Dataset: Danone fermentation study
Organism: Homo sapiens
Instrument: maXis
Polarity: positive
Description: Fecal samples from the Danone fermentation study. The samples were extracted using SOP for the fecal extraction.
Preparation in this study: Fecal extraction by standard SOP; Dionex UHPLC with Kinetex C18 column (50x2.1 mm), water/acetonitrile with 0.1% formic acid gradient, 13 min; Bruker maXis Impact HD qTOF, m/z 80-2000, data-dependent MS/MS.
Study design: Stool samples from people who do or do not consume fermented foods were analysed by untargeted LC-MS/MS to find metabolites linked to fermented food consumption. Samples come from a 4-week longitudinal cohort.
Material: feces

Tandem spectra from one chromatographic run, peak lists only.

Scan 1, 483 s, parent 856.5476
> 50 %: 856.549
15–50 %: 853.568 854.546 852.529 854.583
≤ 15 %: 279.050 463.231 853.659 514.866 852.621 181.096 359.208 601.310 133.088 402.283 462.336 188.106 191.105

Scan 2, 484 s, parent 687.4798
> 50 %: 215.147 117.093 186.125 273.193
15–50 %: 244.168 175.135 115.077 185.120 447.300 390.256 389.255 159.140 233.174 505.331 87.044 313.197 157.105 564.368

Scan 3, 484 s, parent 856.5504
> 50 %: 856.551
15–50 %: 854.058 853.541 320.859 854.579 365.133
≤ 15 %: 852.542 835.146 226.948 445.316 367.120 503.362 293.096 573.332 855.024 833.350 171.981 188.091

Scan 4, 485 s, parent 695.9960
> 50 %: 693.456 115.076
15–50 %: 621.417 215.144 694.452 688.475 505.335 692.461 692.971 331.226 506.358 186.106 302.709 625.927 664.943 693.318 591.474 662.439

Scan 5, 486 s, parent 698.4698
> 50 %: 698.472
≤ 15 %: 695.988 696.503 695.477 117.091 185.121 273.188 175.133 688.984 244.164 186.126 233.174 214.140 115.074 226.952 696.581 81.032 695.906

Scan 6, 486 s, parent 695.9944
> 50 %: 693.452 694.451
15–50 %: 215.145 115.074 81.033 233.177 273.193 692.456 185.119 447.296 302.202
≤ 15 %: 616.500 664.962 269.150 505.333 621.427 159.137 367.268

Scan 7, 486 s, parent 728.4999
> 50 %: 728.505
15–50 %: 726.502 725.462
≤ 15 %: 699.477 724.970 273.186 726.023 337.109 518.265 645.552 186.121 251.036 513.375 714.585 726.143 621.579 403.939 184.070

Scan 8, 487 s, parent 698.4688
> 50 %: 698.473
≤ 15 %: 696.492 214.133 696.000 226.951 384.329 695.474 115.075 81.032 563.392 289.225 244.167 385.210 445.272 155.069 243.177 330.221 633.960

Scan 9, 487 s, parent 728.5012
> 50 %: 728.500
≤ 15 %: 725.479 726.537 724.595 726.026 724.963 724.456 725.412 725.553 117.094 302.208 725.933 218.924 244.163 698.465 212.155 329.194 331.742

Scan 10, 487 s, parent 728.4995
> 50 %: 728.500
≤ 15 %: 724.612 726.521 724.969 726.017 725.605 117.089 725.471 721.943 724.489 724.527 369.261 698.463 273.193 87.043 265.159 215.146 686.445

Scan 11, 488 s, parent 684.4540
> 50 %: 684.455
≤ 15 %: 681.978 680.935 243.160 115.076 186.130 682.486 87.045 185.121 661.443 215.146 244.172 272.186 159.119 338.115 447.295 681.430 681.207

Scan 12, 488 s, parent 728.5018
> 50 %: 728.501
≤ 15 %: 726.027 117.092 724.975 726.527 725.607 724.613 273.183 215.151 725.465 724.455 447.294 563.386 175.133 726.385 337.110 718.009 726.465
